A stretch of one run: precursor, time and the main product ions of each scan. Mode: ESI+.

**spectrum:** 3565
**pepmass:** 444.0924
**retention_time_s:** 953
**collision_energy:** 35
No.;m/z;intensidade
1;251.087;59
2;314.986;100
3;369.150;4
4;380.087;43

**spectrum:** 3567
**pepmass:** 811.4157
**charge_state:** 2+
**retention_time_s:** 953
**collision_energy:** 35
No.;m/z;intensidade
1;666.065;15
2;680.140;50
3;681.005;6
4;722.694;16
5;727.718;8
6;736.616;100
7;737.393;17
8;737.996;6
9;788.212;19
10;793.433;10
11;801.724;5
12;1065.406;6
13;1066.502;6
14;1164.494;15
15;1165.517;11
16;1166.666;4
17;1221.651;6
18;1222.626;6

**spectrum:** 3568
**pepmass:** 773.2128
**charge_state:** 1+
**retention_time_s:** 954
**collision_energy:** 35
No.;m/z;intensidade
1;287.074;10
2;449.095;22
3;593.115;4
4;607.046;7
5;611.011;100

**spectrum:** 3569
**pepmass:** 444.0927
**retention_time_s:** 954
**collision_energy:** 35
No.;m/z;intensidade
1;251.085;54
2;314.976;100
3;369.001;4
4;380.020;45

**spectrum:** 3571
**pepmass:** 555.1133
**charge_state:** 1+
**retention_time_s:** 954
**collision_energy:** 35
No.;m/z;intensidade
1;322.046;6
2;332.008;5
3;407.077;5
4;425.125;100
5;426.095;14
6;479.013;13

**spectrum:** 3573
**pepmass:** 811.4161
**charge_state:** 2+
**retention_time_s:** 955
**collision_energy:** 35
No.;m/z;intensidade
1;666.147;11
2;680.084;49
3;680.975;13
4;722.284;6
5;723.071;10
6;736.570;100
7;737.587;18
8;787.839;11
9;788.633;11
10;793.105;7
11;794.097;6
12;801.779;5
13;994.473;5
14;1065.487;8
15;1066.609;4
16;1164.530;15
17;1165.565;13
18;1221.548;6

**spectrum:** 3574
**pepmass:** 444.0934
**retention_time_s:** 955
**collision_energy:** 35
No.;m/z;intensidade
1;251.111;60
2;314.912;100
3;369.067;4
4;380.044;50
5;426.038;4

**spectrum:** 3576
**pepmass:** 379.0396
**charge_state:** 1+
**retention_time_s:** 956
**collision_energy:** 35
No.;m/z;intensidade
1;310.067;42
2;310.942;100

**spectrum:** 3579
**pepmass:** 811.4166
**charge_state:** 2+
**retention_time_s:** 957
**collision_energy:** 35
No.;m/z;intensidade
1;666.120;14
2;679.835;27
3;680.509;28
4;722.401;7
5;723.091;9
6;727.640;5
7;736.585;100
8;737.486;21
9;788.100;20
10;788.994;5
11;793.164;5
12;794.067;6
13;801.694;7
14;1065.519;7
15;1164.524;17
16;1165.536;11
17;1221.517;6
18;1222.593;5

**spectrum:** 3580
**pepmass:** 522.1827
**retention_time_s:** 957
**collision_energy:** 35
No.;m/z;intensidade
1;163.145;5
2;325.073;100
3;335.192;6
4;341.946;6
5;359.955;9
6;381.963;6
7;384.213;5
8;389.201;4
9;436.239;6
10;440.138;4
11;450.030;31
12;475.041;4
13;478.727;6
14;482.102;8
15;502.908;9
16;503.966;19
17;504.840;9
18;506.207;7

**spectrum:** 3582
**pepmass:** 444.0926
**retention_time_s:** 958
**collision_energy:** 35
No.;m/z;intensidade
1;251.038;60
2;314.960;100
3;368.961;4
4;380.075;46
5;426.109;4

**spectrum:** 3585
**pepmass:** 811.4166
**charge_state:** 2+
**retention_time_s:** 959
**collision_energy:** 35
No.;m/z;intensidade
1;666.062;11
2;679.812;24
3;680.523;29
4;722.696;15
5;727.787;5
6;736.590;100
7;737.488;22
8;788.151;17
9;789.103;4
10;793.194;8
11;794.049;5
12;801.679;4
13;1065.458;6
14;1066.496;4
15;1164.520;15
16;1165.555;10
17;1221.587;5
18;1222.597;4

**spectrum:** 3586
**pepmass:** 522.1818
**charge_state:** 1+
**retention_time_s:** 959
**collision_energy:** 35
No.;m/z;intensidade
1;163.059;6
2;288.763;6
3;325.015;100
4;342.185;9
5;360.068;9
6;378.079;7
7;384.152;6
8;416.029;6
9;434.971;4
10;449.895;23
11;457.167;4
12;476.090;5
13;486.961;3
14;502.884;4
15;504.154;45
16;505.043;6
17;505.870;5
18;506.881;3

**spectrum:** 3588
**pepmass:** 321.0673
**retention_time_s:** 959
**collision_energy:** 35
No.;m/z;intensidade
1;235.903;20
2;237.050;46
3;238.014;17
4;250.210;20
5;255.140;23
6;275.127;83
7;279.125;42
8;280.020;38
9;291.351;17
10;293.020;32
11;297.222;30
12;297.913;17
13;302.076;35
14;303.197;100
15;305.055;22
16;306.012;26
17;311.895;24
18;316.970;34

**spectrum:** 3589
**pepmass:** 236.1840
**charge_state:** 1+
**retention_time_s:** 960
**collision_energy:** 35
No.;m/z;intensidade
1;151.135;7
2;166.105;100

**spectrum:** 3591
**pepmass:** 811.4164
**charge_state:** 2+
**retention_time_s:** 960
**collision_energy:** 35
No.;m/z;intensidade
1;665.826;10
2;666.518;11
3;680.126;60
4;681.053;8
5;722.699;12
6;736.590;100
7;737.481;28
8;788.090;22
9;789.068;6
10;793.106;5
11;793.821;5
12;802.010;6
13;1065.546;6
14;1066.555;4
15;1164.490;17
16;1165.549;10
17;1221.613;9
18;1222.614;5

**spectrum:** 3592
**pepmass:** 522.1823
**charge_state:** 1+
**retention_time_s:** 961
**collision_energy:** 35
No.;m/z;intensidade
1;163.122;5
2;325.039;100
3;341.871;5
4;378.013;3
5;450.013;9
6;486.727;4
7;503.465;18
8;504.396;34
9;505.929;6
10;509.404;4

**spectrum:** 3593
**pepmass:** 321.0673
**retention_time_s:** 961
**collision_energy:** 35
No.;m/z;intensidade
1;177.125;8
2;185.218;11
3;189.235;13
4;236.868;41
5;238.021;10
6;239.062;15
7;250.288;20
8;254.958;19
9;265.149;19
10;274.897;39
11;279.157;30
12;280.139;83
13;292.753;34
14;297.887;17
15;302.040;37
16;303.017;100
17;305.907;17
18;316.932;37

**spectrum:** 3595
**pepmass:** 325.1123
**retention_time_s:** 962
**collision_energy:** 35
No.;m/z;intensidade
1;162.985;3
2;212.135;4
3;268.170;100
4;269.191;20
5;278.883;3

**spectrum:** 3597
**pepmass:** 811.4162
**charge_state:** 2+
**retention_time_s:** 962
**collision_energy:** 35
No.;m/z;intensidade
1;665.999;20
2;680.073;77
3;681.010;15
4;722.344;11
5;723.046;9
6;728.000;10
7;736.308;98
8;737.031;100
9;737.971;7
10;788.078;29
11;789.078;8
12;793.210;16
13;802.054;8
14;1065.437;8
15;1164.604;27
16;1165.517;16
17;1221.533;8
18;1222.575;7

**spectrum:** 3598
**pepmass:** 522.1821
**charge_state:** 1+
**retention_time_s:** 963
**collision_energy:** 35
No.;m/z;intensidade
1;163.131;6
2;181.057;5
3;283.241;4
4;289.032;3
5;324.289;11
6;324.987;100
7;359.964;6
8;418.066;3
9;450.222;4
10;505.999;6

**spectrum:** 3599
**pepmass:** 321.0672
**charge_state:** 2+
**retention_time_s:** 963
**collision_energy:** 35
No.;m/z;intensidade
1;158.165;13
2;237.036;55
3;237.947;14
4;250.296;26
5;255.111;17
6;262.972;14
7;265.143;15
8;275.047;54
9;279.150;23
10;279.854;54
11;288.478;14
12;293.113;18
13;297.921;50
14;303.035;100
15;305.907;12
16;312.285;12
17;317.004;31
18;338.990;28

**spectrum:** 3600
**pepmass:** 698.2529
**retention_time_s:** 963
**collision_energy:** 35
No.;m/z;intensidade
1;324.755;33
2;325.400;20
3;353.137;26
4;384.253;21
5;446.220;33
6;486.221;26
7;487.077;43
8;492.583;18
9;504.607;18
10;506.281;43
11;544.186;25
12;585.623;19
13;607.706;43
14;611.637;33
15;648.319;100
16;652.920;42
17;679.700;19
18;689.496;38

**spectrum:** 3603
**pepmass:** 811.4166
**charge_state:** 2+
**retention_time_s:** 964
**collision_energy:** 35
No.;m/z;intensidade
1;666.085;10
2;680.106;52
3;681.087;8
4;722.619;13
5;727.672;5
6;736.624;100
7;737.526;15
8;787.883;12
9;788.544;12
10;793.167;6
11;794.084;5
12;801.784;8
13;1065.467;6
14;1066.536;4
15;1164.548;16
16;1165.544;8
17;1221.555;6
18;1222.571;5

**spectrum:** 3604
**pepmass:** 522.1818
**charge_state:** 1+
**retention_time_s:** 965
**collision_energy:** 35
No.;m/z;intensidade
1;163.167;10
2;181.161;8
3;271.064;3
4;282.230;10
5;284.198;4
6;288.705;5
7;325.106;100
8;342.229;12
9;343.024;6
10;360.092;5
11;382.077;5
12;496.365;3
13;504.085;27
14;504.751;15
15;506.103;4

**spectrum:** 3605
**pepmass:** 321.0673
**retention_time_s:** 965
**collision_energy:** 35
No.;m/z;intensidade
1;230.981;10
2;237.049;44
3;238.123;10
4;249.142;9
5;250.175;24
6;262.875;20
7;265.033;27
8;275.085;51
9;277.313;28
10;280.132;30
11;292.331;15
12;293.143;14
13;298.130;17
14;302.158;10
15;303.189;100
16;306.013;12
17;311.711;10
18;317.080;25

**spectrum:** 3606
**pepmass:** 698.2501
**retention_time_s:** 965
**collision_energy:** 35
No.;m/z;intensidade
1;288.826;36
2;324.711;69
3;325.349;100
4;379.123;34
5;434.224;29
6;446.289;35
7;492.200;38
8;504.271;53
9;507.401;58
10;535.695;36
11;540.238;41
12;591.278;30
13;608.709;39
14;624.343;36
15;634.491;45
16;669.298;31
17;681.743;39
18;682.882;74

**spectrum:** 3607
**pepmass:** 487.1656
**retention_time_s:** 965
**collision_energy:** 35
No.;m/z;intensidade
1;261.221;20
2;265.092;29
3;311.116;13
4;324.945;77
5;353.176;25
6;385.084;19
7;399.165;47
8;400.115;13
9;440.873;39
10;445.014;17
11;455.759;31
12;456.912;30
13;459.384;13
14;469.164;60
15;470.825;41
16;471.839;100
17;473.134;29
18;473.862;14

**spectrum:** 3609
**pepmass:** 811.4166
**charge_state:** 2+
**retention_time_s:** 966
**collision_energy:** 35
No.;m/z;intensidade
1;666.085;25
2;680.056;76
3;680.991;13
4;722.349;14
5;723.091;13
6;727.795;6
7;736.279;100
8;736.883;71
9;737.554;22
10;788.132;28
11;793.135;15
12;801.728;9
13;994.423;7
14;1065.490;12
15;1164.476;26
16;1165.545;17
17;1221.554;10
18;1222.578;7

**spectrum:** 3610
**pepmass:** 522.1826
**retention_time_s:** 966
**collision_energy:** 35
No.;m/z;intensidade
1;163.105;11
2;181.199;16
3;281.180;5
4;282.341;4
5;283.274;5
6;325.051;100
7;341.992;16
8;342.802;13
9;375.099;6
10;381.899;13
11;407.134;9
12;431.868;4
13;484.064;4
14;486.331;8
15;494.714;4
16;503.473;19
17;504.445;51
18;505.931;5

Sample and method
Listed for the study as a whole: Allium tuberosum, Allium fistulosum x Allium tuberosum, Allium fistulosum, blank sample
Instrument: LTQ-FT (Thermo Fisher Scientific)
Sample: organism: Allium fistulosum; tissue: leaf; cultivar: Nissatonegi
Project: Comaparaive metabolite analysis of three Allium species
